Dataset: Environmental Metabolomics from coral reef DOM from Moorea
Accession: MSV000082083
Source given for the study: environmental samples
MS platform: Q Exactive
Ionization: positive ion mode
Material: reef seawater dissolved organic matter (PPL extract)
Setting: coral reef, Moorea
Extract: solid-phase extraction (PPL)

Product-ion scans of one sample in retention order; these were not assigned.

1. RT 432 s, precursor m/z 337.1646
# m/e	I
337.163	999
319.154	640
259.133	407
273.149	400
157.102	337
107.086	334
231.138	330
235.133	328
171.117	323
319.191	320
145.101	312
159.117	311
217.123	307
245.154	305
301.143	301
119.086	289
151.076	287
291.159	279
301.180	275
175.112	274
199.112	266
161.096	265
187.112	265
213.128	262
241.122	250
105.070	247
95.085	246
109.065	245

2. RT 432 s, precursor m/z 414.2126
# m/e	I
379.175	999
365.160	611
347.149	556
319.154	530
301.143	518
333.170	504
361.165	490
329.138	369
351.181	352
287.128	326
259.133	325
315.159	303
337.165	294
397.186	292
273.149	286
255.138	263
213.127	262
305.137	255
269.117	249
187.112	244
135.081	242
107.085	242
283.132	232
333.134	228
287.164	227
119.086	221
199.112	219
379.214	217

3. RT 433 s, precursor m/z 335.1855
# m/e	I
335.185	999
317.175	682
271.170	493
229.122	409
299.164	379
119.086	377
243.138	376
145.102	351
171.117	337
133.101	335
289.180	322
215.107	308
157.101	308
187.112	295
197.133	287
317.138	287
169.101	284
159.117	280
257.117	275
93.070	273
257.154	266
275.128	259
289.143	259
185.132	256
271.134	256
173.096	255
173.133	238
135.117	226

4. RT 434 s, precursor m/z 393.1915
# m/e	I
393.190	999
87.044	571
375.181	449
315.159	422
357.170	364
269.154	355
329.175	329
213.128	318
107.086	308
95.086	300
157.101	299
361.165	292
255.138	291
105.070	289
173.096	282
145.102	272
149.096	263
297.148	260
93.070	255
227.108	254
187.112	251
333.171	248
301.144	244
119.086	243
133.102	239
159.117	235
287.164	234
95.049	233

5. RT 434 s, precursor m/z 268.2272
# m/e	I
251.201	999
95.086	424
81.070	385
109.101	290
133.101	281
233.190	263
268.229	223
149.133	220
135.117	216
121.101	203
215.180	191
93.070	185
82.065	180
85.065	161
107.086	161
123.117	142
83.086	131
100.076	113
236.164	113
159.117	108
83.049	103
205.196	93
111.081	91
251.129	89
79.055	86
147.117	83
250.217	78
91.054	76

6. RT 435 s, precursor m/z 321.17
# m/e	I
321.169	999
303.159	586
257.154	377
275.165	374
107.086	310
133.101	290
243.139	285
121.101	281
285.148	265
159.117	250
145.101	243
119.086	238
105.070	222
95.086	220
261.149	216
173.133	213
303.195	207
215.107	206
149.096	199
201.127	199
173.096	195
171.117	193
187.112	192
167.107	182
93.070	181
161.096	181
215.143	180
143.086	178

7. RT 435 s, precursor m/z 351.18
# m/e	I
351.180	999
333.170	655
287.164	432
315.159	385
273.149	381
255.139	380
119.086	363
171.117	348
213.128	336
135.081	311
81.070	307
145.102	305
159.118	303
185.133	300
189.128	296
93.070	293
203.107	290
259.170	286
305.175	284
173.096	278
123.080	272
101.060	266
157.101	265
109.101	262
175.111	260
301.144	257
185.097	253
107.086	252

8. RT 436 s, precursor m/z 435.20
# m/e	I
435.205	999
119.086	241
145.101	218
417.191	216
357.170	215
107.086	213
133.102	210
109.065	205
173.096	197
143.086	194
81.070	190
213.127	188
199.112	181
121.101	180
83.049	178
85.065	177
403.177	174
99.044	172
159.117	170
147.081	168
157.102	160
89.060	158
135.081	158
121.065	156
105.070	156
109.101	156
187.112	154
225.128	153

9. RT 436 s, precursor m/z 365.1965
# m/e	I
365.195	999
347.186	970
287.164	682
301.180	661
329.175	629
287.128	531
157.101	489
347.148	483
107.086	457
171.117	452
283.169	439
213.128	425
199.111	411
301.143	408
133.101	407
227.143	406
269.154	404
187.112	402
105.070	399
227.108	395
145.101	390
241.122	384
159.117	379
319.159	373
109.065	369
119.086	366
149.096	363
259.133	359

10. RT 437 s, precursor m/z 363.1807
# m/e	I
363.179	999
345.170	456
299.164	358
317.175	270
285.149	259
327.160	221
257.154	214
197.133	196
145.101	196
95.086	189
239.144	189
271.170	184
157.101	180
107.086	179
159.117	178
171.117	177
331.154	173
303.159	170
243.137	169
133.101	165
225.129	164
93.070	163
281.153	156
105.070	150
123.081	141
201.128	138
217.123	138
229.123	138

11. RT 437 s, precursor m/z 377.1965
# m/e	I
377.196	999
359.186	470
359.147	342
341.175	314
145.101	292
253.122	290
157.101	279
171.116	276
107.086	275
137.060	269
345.171	268
313.180	263
271.133	260
81.070	250
183.117	248
105.070	246
225.128	242
299.164	241
313.144	238
119.086	228
133.101	224
281.154	224
271.170	223
331.154	221
159.081	218
243.138	217
239.143	215
95.086	211

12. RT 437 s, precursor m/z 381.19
# m/e	I
381.189	999
363.182	486
345.170	439
285.149	430
303.159	416
243.138	392
331.155	385
135.081	375
105.070	362
119.086	360
133.101	359
299.163	354
123.080	349
173.096	347
145.101	347
93.070	343
171.117	337
95.086	335
107.086	327
257.153	327
364.181	326
349.164	325
317.174	324
161.096	321
121.102	320
81.070	316
289.143	299
197.133	298

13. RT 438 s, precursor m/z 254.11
# m/e	I
208.072	999
180.041	373
219.138	103
237.150	76
213.132	73
191.107	69
162.030	54
222.150	53
107.086	45
177.091	44
236.167	26
119.085	26
237.112	24
147.117	23
105.070	22
87.044	22
159.081	21
79.054	21
177.128	21
159.117	21
95.086	20
121.101	19
134.104	19
133.102	18
201.128	18
109.101	18
135.081	18
218.127	17

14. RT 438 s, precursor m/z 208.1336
# m/e	I
208.133	999
135.044	814
84.960	377
143.997	132
100.076	101
125.986	70
102.970	67
120.981	23
107.049	14
109.065	12
79.054	12
162.007	11
167.013	10
149.060	8

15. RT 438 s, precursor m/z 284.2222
# m/e	I
203.180	999
249.185	600
267.195	573
111.081	549
266.212	518
121.101	289
125.096	282
95.086	271
81.070	233
147.117	213
109.101	210
107.086	202
133.101	193
221.190	175
123.117	157
93.070	142
149.133	134
231.175	131
85.065	128
135.117	125
161.133	105
213.164	102
284.226	101
159.117	86
119.086	80
79.054	73
131.086	73
173.133	72

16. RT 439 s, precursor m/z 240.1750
# m/e	I
240.175	999
164.079	246
106.037	216
105.034	200
163.076	77
211.136	7
225.152	6
197.120	6
98.097	6
133.101	5
210.128	5
196.112	5
223.133	5
121.101	5

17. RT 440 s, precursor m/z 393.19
# m/e	I
393.190	999
375.181	363
315.160	217
269.154	206
357.169	204
171.117	195
159.118	193
199.112	189
145.102	187
157.101	183
131.086	176
197.133	175
255.139	175
185.133	173
329.175	172
107.086	168
173.096	160
361.164	157
297.149	149
213.128	149
347.186	149
95.086	145
121.101	142
105.070	141
301.143	141
217.123	140
163.076	138
143.086	133

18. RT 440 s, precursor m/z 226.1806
# m/e	I
226.180	999
180.175	795
163.148	365
81.070	280
83.086	254
95.086	240
107.086	205
121.101	184
97.101	168
181.159	122
93.070	115
208.170	108
173.133	105
198.185	103
124.112	86
111.080	82
97.065	73
79.054	66
138.128	62
100.076	61
114.091	57
109.101	56
135.117	53
110.097	49
131.086	46
190.159	43
125.096	39
123.117	34

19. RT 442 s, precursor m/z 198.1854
# m/e	I
198.186	999
163.148	916
83.086	639
181.159	559
97.101	521
107.086	376
81.070	305
114.092	257
100.076	252
121.101	250
97.065	233
111.081	232
95.086	178
93.070	174
125.096	171
109.101	169
135.117	133
123.117	116
128.107	111
86.060	106
156.175	94
79.054	91
139.148	85
85.065	67
139.112	63
142.123	60
111.117	49
83.050	37

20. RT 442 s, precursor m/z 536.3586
# m/e	I
536.359	999
110.097	519
518.348	149
448.343	141
430.333	68
93.070	43
500.337	36
109.065	31
81.070	24
95.086	19
107.086	19
95.049	17
105.070	16
81.034	16
119.086	16
82.065	15
151.076	14
121.101	13
145.102	12
135.081	12
79.055	11
150.128	11
91.054	8
161.096	8
133.101	7
123.081	7
108.081	7
226.181	7

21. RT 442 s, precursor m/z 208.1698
# m/e	I
84.960	999
143.997	296
125.986	180
102.970	175
167.107	112
120.981	51
135.044	41
180.175	34
121.102	32
162.007	31
107.086	26
167.013	24
208.168	24
95.049	20
79.054	17
81.070	17
95.086	17
149.060	16
93.070	15
126.092	15
124.113	13

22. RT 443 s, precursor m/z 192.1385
# m/e	I
192.139	999
119.049	728
100.076	142
91.054	25
174.101	9

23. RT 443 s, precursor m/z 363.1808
# m/e	I
363.180	999
345.170	487
299.164	409
317.175	305
327.159	264
119.086	223
271.169	219
303.159	211
225.128	199
93.070	193
285.149	188
257.154	188
157.102	187
281.153	184
239.144	176
171.116	170
107.086	168
133.101	161
109.102	160
161.096	160
173.096	159
159.117	156
173.133	154
135.080	153
95.086	150
159.081	148
345.207	146
81.070	145

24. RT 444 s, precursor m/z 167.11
# m/e	I
84.960	999
167.107	300
102.970	196
121.101	105
120.981	73
143.997	62
107.086	46
125.986	38
149.096	38
93.070	37
139.112	25
81.070	20
123.117	19
79.054	16
109.065	14
95.086	13
151.075	13
125.060	12
123.080	12
131.086	10

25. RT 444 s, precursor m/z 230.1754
# m/e	I
198.149	999
135.117	372
153.127	237
152.143	195
107.086	87
163.112	78
97.065	75
170.154	73
180.138	69
93.070	68
81.070	52
95.086	46
145.101	38
121.101	36
79.054	31
111.117	31
111.080	28
109.101	28
181.122	27
83.086	24
100.076	20
199.133	19
114.091	18
85.065	17
83.049	12
185.153	12

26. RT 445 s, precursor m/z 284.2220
# m/e	I
203.180	999
249.185	655
267.195	624
135.117	486
266.212	451
121.101	449
221.190	414
81.070	377
111.081	361
123.117	349
95.086	310
109.101	231
107.086	223
133.101	223
99.081	203
147.117	172
93.070	170
97.065	133
161.133	132
119.086	114
125.096	106
79.055	100
231.175	99
85.065	98
196.169	91
175.148	82
145.101	79
149.133	78

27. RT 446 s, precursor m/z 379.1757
# m/e	I
379.174	999
361.161	349
107.086	267
171.117	260
301.144	259
145.101	252
333.169	251
315.159	245
95.085	244
119.085	242
273.150	237
213.128	232
81.070	232
347.149	231
159.117	230
343.192	228
135.081	225
187.112	225
173.096	223
109.065	218
161.096	213
109.101	210
121.102	209
241.123	207
283.135	205
269.154	205
199.111	202
319.154	200

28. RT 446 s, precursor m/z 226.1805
# m/e	I
226.180	999
208.170	457
180.175	193
138.091	46
81.070	43
162.008	41
83.086	39
110.097	39
95.086	35
163.148	33
107.086	30
84.960	27
198.185	25
150.063	21
121.101	21
97.101	21
143.997	20
93.070	19
137.133	19
109.101	18
173.133	18
109.065	15
208.139	13
124.112	13
79.054	11
111.080	11
165.127	10
147.117	10

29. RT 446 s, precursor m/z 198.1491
# m/e	I
198.149	999
135.117	858
152.144	623
93.070	381
107.086	337
153.128	327
97.065	250
81.070	210
79.055	179
111.081	165
83.086	161
180.139	154
121.101	152
95.086	147
111.117	139
170.154	120
100.076	117
109.101	65
166.123	63
163.112	61
114.092	54
91.054	48
82.065	48
145.102	41
133.968	39
83.049	38
138.054	38
123.080	37

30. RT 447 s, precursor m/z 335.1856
# m/e	I
335.185	999
317.175	630
271.170	380
119.086	374
299.164	353
257.154	342
157.101	339
317.138	339
243.139	333
187.112	310
145.101	309
229.123	303
159.117	301
107.086	298
171.117	293
161.096	277
275.164	271
215.107	271
133.101	267
197.133	255
289.175	241
95.086	241
275.129	234
81.070	232
289.147	232
121.101	231
109.101	229
173.097	229

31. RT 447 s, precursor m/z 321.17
# m/e	I
321.168	999
303.159	106
257.153	63
243.138	58
275.165	52
289.143	51
159.117	50
119.085	49
261.149	49
145.102	48
215.143	46
171.117	45
285.148	45
157.101	44
95.086	41
109.065	39
107.086	39
303.195	39
215.108	38
105.070	38
197.132	37
121.101	36
257.118	36
161.096	35
229.123	34
187.112	34
201.128	34
159.081	33

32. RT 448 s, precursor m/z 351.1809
# m/e	I
351.180	999
333.170	573
315.159	500
287.164	455
273.148	397
159.117	380
291.123	364
213.127	348
107.086	342
119.086	334
145.101	332
157.101	326
245.154	320
105.070	315
95.086	314
121.101	312
305.175	306
255.138	305
227.144	299
171.117	292
189.091	291
189.127	290
305.138	290
185.132	279
231.138	275
177.091	274
173.097	273
217.123	273

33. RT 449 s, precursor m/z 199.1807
# m/e	I
199.181	999
100.076	811
83.086	106
117.102	67

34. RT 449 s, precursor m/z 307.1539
# m/e	I
307.153	999
289.180	531
247.133	479
229.123	473
289.144	449
187.112	401
145.101	400
159.117	348
191.071	337
261.148	309
107.086	309
201.128	304
119.086	300
243.138	296
173.096	295
173.133	289
161.097	248
215.107	248
271.168	243
85.065	243
81.070	241
133.101	239
149.096	237
171.117	236
93.070	235
135.081	227
175.112	223
123.081	221

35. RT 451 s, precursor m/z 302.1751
# m/e	I
285.149	999
173.060	755
302.175	738
267.138	622
249.128	532
175.076	484
261.110	408
147.044	389
257.154	368
183.081	341
171.081	318
187.075	315
123.044	279
284.164	255
157.065	246
201.091	203
199.076	182
197.133	162
161.060	136
97.065	123
239.144	112
81.070	92
207.117	85
155.086	82
189.091	82
185.060	80
185.096	78
181.065	69

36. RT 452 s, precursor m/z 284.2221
# m/e	I
203.180	999
111.081	472
221.190	352
249.185	304
267.196	302
95.086	302
109.101	253
81.070	241
121.101	233
107.086	209
266.212	203
147.117	201
133.101	165
149.133	159
93.070	146
125.096	144
85.065	135
135.117	121
123.117	100
113.096	100
159.117	96
249.128	96
161.133	95
97.101	94
267.160	86
157.065	82
119.086	77
231.175	73

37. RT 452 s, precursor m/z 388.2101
# m/e	I
388.211	999
226.181	452
208.170	284
180.175	42
296.186	34
339.145	31
293.139	26
103.039	25
107.086	20
353.160	19
233.117	19
321.170	18
279.123	18
321.133	18
95.086	17
85.029	17
311.148	16
261.113	15
307.118	15
215.108	15
275.128	15
247.133	15
109.101	15
121.101	14
119.086	14
201.091	13
109.065	13
339.182	13

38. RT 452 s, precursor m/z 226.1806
# m/e	I
173.133	999
95.086	580
81.070	542
107.086	486
131.086	479
129.091	436
93.070	272
142.086	222
149.133	205
147.117	189
191.143	187
226.181	185
79.055	182
163.148	181
121.101	159
209.154	137
91.054	134
97.065	116
83.086	106
117.070	102
145.101	99
105.070	94
109.101	88
85.065	82
162.008	71
124.076	65
111.081	65
208.170	62

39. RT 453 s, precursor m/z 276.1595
# m/e	I
147.044	999
259.133	628
241.123	211
161.060	124
123.044	121
83.086	87
149.060	80
121.101	78
216.104	74
107.085	72
107.049	72
93.070	64
111.080	62
81.070	55
153.055	52
135.044	50
95.086	49
258.114	48
177.164	46
149.096	46
215.107	45
258.152	45
244.097	45
163.039	43
111.044	43
101.059	41
133.065	41
173.060	40

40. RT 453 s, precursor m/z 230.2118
# m/e	I
177.164	999
195.175	568
97.101	482
121.101	474
95.086	435
83.086	392
135.117	315
81.070	309
212.201	274
107.086	266
139.112	199
97.065	186
111.081	184
125.096	183
109.101	172
111.117	157
93.070	154
230.212	138
153.128	80
114.091	74
123.117	73
213.185	73
100.076	67
85.101	65
79.054	64
149.133	60
85.065	58
115.076	53

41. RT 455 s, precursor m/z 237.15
# m/e	I
237.149	999
123.081	356
125.096	188
177.128	149
219.138	118
145.101	101
205.123	89
159.117	85
113.060	83
93.070	69
124.088	67
163.112	65
135.117	63
149.133	63
187.112	52
107.086	50
97.065	48
133.101	46
193.123	43
121.101	40
177.092	38
95.086	36
119.086	35
191.143	35
131.086	33
109.065	33
135.081	31
95.049	28

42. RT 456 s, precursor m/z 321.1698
# m/e	I
321.169	999
303.159	636
257.154	425
179.107	341
121.101	306
243.138	304
107.086	304
159.117	269
119.086	265
275.164	255
161.096	252
133.101	251
303.196	247
157.102	236
289.143	235
261.149	233
285.149	230
173.133	219
109.065	217
201.128	213
105.070	212
145.101	207
95.049	200
211.149	200
91.054	199
173.096	196
81.070	195
171.117	184

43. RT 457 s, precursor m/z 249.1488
# m/e	I
95.049	999
249.148	417
111.081	136
153.091	103
207.138	98
83.086	85
231.138	80
107.086	78
189.127	64
232.076	57
145.101	53
203.144	46
191.107	46
189.091	44
119.086	44
137.096	41
165.091	39
93.070	38
161.096	37
123.044	36
182.096	35
133.102	34
171.117	34
147.081	32
125.096	32
157.101	32
231.103	32
143.086	30

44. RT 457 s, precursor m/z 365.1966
# m/e	I
277.180	999
365.196	888
347.186	752
301.180	538
231.174	527
259.170	509
219.138	436
125.060	387
329.175	370
283.169	348
171.117	320
287.164	311
157.101	302
107.086	291
199.112	276
135.117	276
95.086	269
119.086	256
305.174	253
173.096	250
133.102	245
145.101	244
105.070	241
93.070	238
287.128	230
121.101	227
301.145	227
131.086	225

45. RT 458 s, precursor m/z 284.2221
# m/e	I
203.180	999
142.087	586
165.128	549
121.101	470
125.060	461
81.070	448
133.101	391
182.154	367
249.185	361
143.070	356
123.117	322
147.117	306
85.065	299
266.212	282
97.065	279
111.081	279
135.117	244
95.086	235
267.196	229
109.101	218
267.160	207
151.112	204
93.070	187
221.190	181
119.086	175
161.133	158
249.149	158
99.081	151

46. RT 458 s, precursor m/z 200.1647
# m/e	I
95.086	999
81.070	993
147.117	566
85.065	472
165.127	393
183.138	186
123.117	166
119.086	155
105.070	150
121.101	132
91.054	105
99.080	93
137.132	91
97.065	86
79.054	74
200.164	67
107.086	63
83.086	61
93.070	45
123.080	30
135.117	28
97.101	27
83.049	24
153.127	19
109.065	19
127.075	18
182.154	17
109.101	16

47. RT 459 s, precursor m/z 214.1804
# m/e	I
214.180	999
81.070	425
147.117	342
182.154	247
119.086	181
105.070	171
95.086	155
197.154	146
165.128	141
121.101	123
91.054	122
123.117	106
164.144	79
79.054	74
93.070	59
107.086	56
97.065	54
99.080	43
162.128	42
83.086	40
100.076	34
135.117	34
83.049	32
123.081	30
84.081	30
137.133	28
85.065	27
114.091	21

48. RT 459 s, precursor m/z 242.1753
# m/e	I
147.117	999
165.127	572
182.154	444
193.122	340
81.070	320
210.149	282
123.117	219
175.112	200
105.070	185
119.086	158
121.101	130
91.054	123
133.101	114
157.101	112
107.086	102
95.086	60
97.065	57
93.070	54
211.133	53
197.154	52
79.054	44
109.065	40
131.086	34
225.149	32
137.132	31
83.086	31
83.049	29
100.076	29

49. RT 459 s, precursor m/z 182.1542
# m/e	I
81.070	999
147.117	929
123.117	699
182.154	693
165.128	460
105.070	303
121.101	267
119.086	249
95.086	202
107.086	183
91.054	128
83.086	124
100.076	122
84.081	109
93.070	106
126.091	103
97.065	103
114.092	95
79.055	83
109.065	77
86.060	69
83.049	66
123.081	59
112.076	56
137.133	48
140.143	45
140.107	38
98.097	34

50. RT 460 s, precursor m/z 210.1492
# m/e	I
147.117	999
81.070	659
123.117	456
165.128	413
105.070	293
121.101	250
119.086	243
182.154	242
107.086	160
91.054	149
95.086	133
175.112	117
93.070	101
193.122	92
97.065	89
100.076	84
157.101	82
114.091	80
79.054	80
210.149	73
109.065	65
126.091	62
83.086	61
83.049	54
133.101	53
86.060	51
84.081	50
123.081	43

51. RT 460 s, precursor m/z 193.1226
# m/e	I
193.122	999
147.117	796
133.101	749
175.112	579
119.086	486
105.070	390
91.054	383
135.117	338
157.101	306
175.148	300
93.070	280
81.070	240
107.086	223
109.065	158
95.086	149
121.101	140
147.081	135
133.065	134
79.055	128
165.128	124
131.086	108
97.065	106
149.097	96
95.049	96
123.081	90
129.070	89
175.076	82
97.029	81
